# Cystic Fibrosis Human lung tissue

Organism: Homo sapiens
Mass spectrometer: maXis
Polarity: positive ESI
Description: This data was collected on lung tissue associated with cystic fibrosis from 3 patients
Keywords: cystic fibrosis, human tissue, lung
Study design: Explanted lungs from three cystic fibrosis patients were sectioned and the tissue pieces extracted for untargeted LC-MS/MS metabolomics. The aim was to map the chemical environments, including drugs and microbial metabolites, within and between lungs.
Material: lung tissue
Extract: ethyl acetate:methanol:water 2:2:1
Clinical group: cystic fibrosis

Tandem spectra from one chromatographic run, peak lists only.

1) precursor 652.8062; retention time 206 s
102.0526[6] 129.1017[40] 130.0872[10] 147.1134[11] 201.0824[6] 203.0825[8] 209.0835[5] 213.0823[5] 226.1170[19] 240.1374[6] 244.1268[13] 258.1432[8] 276.1510[9] 313.1487[5] 332.1280[6] 344.1210[14] 355.1567[5] 415.1651[5] 447.1524[4] 516.1996[6] 518.2769[5] 544.2096[19] 545.2089[6] 567.2394[8] 652.8035[100]

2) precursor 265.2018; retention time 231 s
105.0713[3] 107.0857[1] 110.0961[2] 112.1119[3] 121.1017[1] 140.1080[1] 147.1129[2] 157.1002[2] 171.1161[1] 173.1307[1] 176.1412[1] 197.1339[1] 198.1545[15] 199.1582[2] 205.1604[2] 206.1699[7] 207.1610[8] 208.1649[1] 214.1674[2] 215.1724[4] 235.1730[17] 244.1780[59] 245.1787[2] 256.1965[4] 265.2017[100]

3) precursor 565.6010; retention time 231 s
102.0567[4] 129.1036[22] 130.0860[3] 133.0841[7] 136.0754[4] 139.0815[3] 147.1116[9] 171.0762[5] 175.0891[3] 184.1043[3] 185.0895[3] 201.0842[9] 209.0891[4] 213.0850[12] 215.1368[6] 222.1208[3] 226.1164[10] 227.0923[3] 240.1332[7] 243.1385[7] 244.1273[4] 247.0696[3] 248.1659[4] 262.1376[11] 332.1234[3] 342.1898[4] 344.1224[5] 369.1813[4] 391.1908[5] 409.2046[11] 456.2114[4] 458.6842[4] 492.7843[3] 537.3037[4] 547.3252[7] 565.6036[100]

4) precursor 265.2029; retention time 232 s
105.0706[1] 112.1127[2] 126.0905[1] 133.1004[1] 140.1051[2] 145.0998[1] 161.1304[1] 173.1307[1] 198.1549[17] 205.1613[2] 206.1699[7] 207.1596[7] 214.1678[2] 215.1751[2] 235.1724[14] 244.1785[57] 245.1821[3] 256.1958[4] 265.2028[100]

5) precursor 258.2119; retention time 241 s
98.0999[6] 100.1126[8] 121.1026[4] 173.1320[3] 215.1800[4] 249.2087[7] 258.2133[100]

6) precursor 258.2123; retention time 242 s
98.0973[5] 99.1010[3] 100.1134[6] 105.0726[3] 129.0727[2] 157.0999[3] 159.1172[3] 161.1304[4] 249.2070[3] 258.2113[100]

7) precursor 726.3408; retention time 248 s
129.1019[44] 226.1207[6] 237.1246[7] 240.1312[11] 244.1236[6] 258.1358[6] 265.1116[7] 277.1484[6] 294.1813[13] 295.1705[7] 332.1301[5] 344.1188[11] 355.1580[7] 373.1723[6] 415.1635[6] 445.2108[5] 544.2099[6] 545.2219[6] 585.2573[7] 657.2620[5] 723.3484[13] 723.8539[8] 726.3387[100]

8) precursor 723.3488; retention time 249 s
102.0531[10] 110.0717[6] 120.0819[18] 129.1022[100] 130.0450[7] 130.1069[8] 213.0838[11] 226.1172[39] 228.0600[6] 237.1240[25] 240.1318[30] 243.1333[9] 244.1280[27] 245.1297[6] 258.1422[20] 265.1169[12] 277.1542[9] 294.1791[35] 296.1185[6] 344.1248[10] 355.1586[15] 373.1693[7] 400.1805[6] 415.1586[6] 445.2147[7] 516.2105[6] 526.2047[6] 536.3005[10] 540.2608[6] 544.2050[27] 567.2440[9] 585.2481[9] 629.2953[8] 640.2737[8] 657.2985[11] 723.3555[17]

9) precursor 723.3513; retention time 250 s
129.1026[100] 130.1047[16] 166.0847[16] 213.0836[23] 226.1147[20] 237.1197[17] 240.1357[29] 244.1289[20] 265.1147[15] 267.1326[13] 277.1537[13] 294.1780[33] 332.1278[15] 344.1247[14] 355.1527[15] 373.1768[14] 415.1685[11] 423.2242[18] 516.2063[15] 544.2031[40] 585.2482[15] 586.3536[11] 720.3828[16] 721.4069[11] 723.3418[17]

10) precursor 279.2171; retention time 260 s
98.0989[5] 159.1130[7] 161.1285[5] 249.2083[20] 279.2146[100]

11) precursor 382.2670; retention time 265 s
156.1386[34] 157.1402[5] 183.1486[100] 184.1512[10]

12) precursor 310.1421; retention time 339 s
84.9672[2] 117.0689[3] 118.0768[2] 148.1115[38] 149.1145[3] 259.0942[2] 310.1396[100]

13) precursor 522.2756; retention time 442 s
124.9991[9] 184.0729[100] 185.0744[8] 337.2673[3] 502.3248[2] 520.3394[40]

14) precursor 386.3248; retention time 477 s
144.1011[5] 327.2514[8] 386.3247[100]

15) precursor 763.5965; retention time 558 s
124.9992[9] 184.0716[100] 185.0744[14] 759.5707[19] 760.5685[30] 761.5785[12]

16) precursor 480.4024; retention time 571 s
224.0580[4] 299.0645[5] 480.4006[100]

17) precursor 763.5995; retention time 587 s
125.0002[4] 184.0712[100] 185.0743[15] 186.0737[6] 759.5660[20] 760.5735[25] 761.5804[11] 763.6061[3]

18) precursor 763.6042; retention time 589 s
124.9992[5] 184.0719[100] 185.0753[13] 186.0768[9] 759.5751[22] 760.5782[22] 761.5847[14] 763.5971[4]

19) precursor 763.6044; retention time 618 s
124.9991[4] 166.0587[2] 184.0731[100] 185.0754[10] 186.0790[3] 627.5369[3] 759.5714[11] 760.5778[10] 761.5812[8]

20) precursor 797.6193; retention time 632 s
98.9849[3] 125.0016[5] 162.9517[3] 184.0731[100] 185.0751[10] 186.0785[3] 571.4662[3] 654.5552[3] 793.6039[3] 794.5853[3] 795.6221[3] 797.6167[6]

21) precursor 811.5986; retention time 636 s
125.0014[7] 146.9812[18] 167.9766[4] 184.0719[100] 185.0756[14] 207.9931[5] 605.5374[5] 625.5204[4] 626.5120[5] 627.5323[7] 628.5424[7] 629.5335[4] 807.5682[6] 808.5793[26] 809.5887[26] 811.5953[8]

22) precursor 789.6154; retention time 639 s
124.9976[3] 184.0719[100] 185.0754[9] 605.5340[3] 785.5901[8] 786.5956[22] 787.5988[13] 789.6185[8]

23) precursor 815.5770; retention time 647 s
146.9780[6] 184.0722[100] 185.0750[7] 627.5356[6] 755.5422[7] 758.5650[7] 759.5720[5] 811.6320[8] 812.5056[18] 812.5766[12] 812.6216[13] 813.5304[6] 813.6235[14] 813.6742[11] 815.5789[5]

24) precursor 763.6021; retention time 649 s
125.0001[4] 184.0725[100] 185.0754[13] 186.0765[3] 759.5743[21] 760.5787[18] 761.5798[7] 763.6019[3]

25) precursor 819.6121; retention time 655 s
125.0024[6] 146.9816[17] 167.9792[6] 184.0737[100] 185.0743[8] 759.5602[11] 816.5991[5]

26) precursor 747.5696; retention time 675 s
125.0007[7] 149.1259[5] 184.0710[100] 185.0748[10] 186.0803[4] 308.2910[5] 603.5266[7] 604.5343[8] 605.5419[12] 744.5790[22] 745.5768[11] 747.5662[13]

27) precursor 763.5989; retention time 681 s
125.0027[4] 184.0714[100] 185.0741[9] 627.5154[4] 759.5681[11] 760.5732[13] 761.5763[10] 763.5953[7]

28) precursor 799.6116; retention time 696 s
104.1104[10] 124.9982[5] 146.9815[4] 184.0714[100] 185.0732[19] 186.0762[10] 607.5643[6] 790.5533[4] 795.6051[26] 796.6060[15] 797.6096[17]

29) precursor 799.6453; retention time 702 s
104.1092[5] 124.9985[7] 184.0716[100] 185.0755[20] 186.0723[5] 795.6080[27] 796.6096[25] 797.6129[12]

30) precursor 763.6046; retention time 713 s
184.0722[100] 185.0795[7] 335.2538[8] 571.4645[4] 572.4741[4] 759.5774[5] 760.5880[17] 761.5921[9] 763.6099[10]

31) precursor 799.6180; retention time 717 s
124.9991[6] 184.0726[100] 185.0744[12] 795.6058[17] 796.6213[33] 797.5261[3] 797.6218[20] 799.6292[6]

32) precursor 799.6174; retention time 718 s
124.9994[8] 184.0726[100] 185.0748[10] 186.0798[5] 794.5936[3] 795.6042[12] 796.5172[3] 796.6163[28] 797.6224[19] 799.6129[5]

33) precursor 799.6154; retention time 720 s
124.9977[6] 184.0724[100] 185.0743[18] 337.2680[5] 795.6002[14] 796.6160[21] 797.6179[15] 799.6157[6]

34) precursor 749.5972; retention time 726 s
184.0729[100] 185.0715[12] 294.3146[13] 311.2576[6] 313.2725[8] 361.2738[25] 362.2769[6] 392.2909[22] 484.2858[11] 611.5288[13] 745.5860[22] 746.5859[19] 747.5680[25] 749.6002[8]

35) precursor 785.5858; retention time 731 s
124.9992[7] 184.0716[100] 185.0763[9] 313.2689[3] 337.2672[13] 339.2852[6] 578.5275[2] 597.4840[3] 599.5015[8] 603.5135[2] 756.5549[3] 781.5516[9] 782.5789[12] 783.5698[4] 783.6281[6] 785.5844[10]

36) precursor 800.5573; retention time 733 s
184.0710[100] 185.0714[10] 744.5750[4] 796.6184[15] 797.6127[12] 798.6011[9]

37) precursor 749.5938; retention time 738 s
125.0002[7] 184.0713[100] 185.0740[19] 186.0768[7] 294.3137[6] 313.2708[5] 361.2732[5] 392.2955[6] 611.5280[5] 745.5868[19] 746.5994[28] 747.6060[22]

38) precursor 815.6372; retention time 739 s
184.0733[100] 185.0767[17] 186.0805[4] 387.2856[2] 625.5268[9] 626.5337[4] 627.5428[3] 810.5995[2] 811.6097[32] 812.6123[34] 813.6168[15]

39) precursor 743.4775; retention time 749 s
123.1132[6] 124.9975[13] 146.9770[4] 184.0704[100] 185.0727[15] 195.0022[4] 549.4695[5] 550.4753[3] 575.5011[4]

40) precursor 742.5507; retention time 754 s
125.0042[7] 184.0727[100] 185.0785[10] 313.2700[7] 549.4844[9] 550.4910[11] 603.5405[7] 604.5456[7]
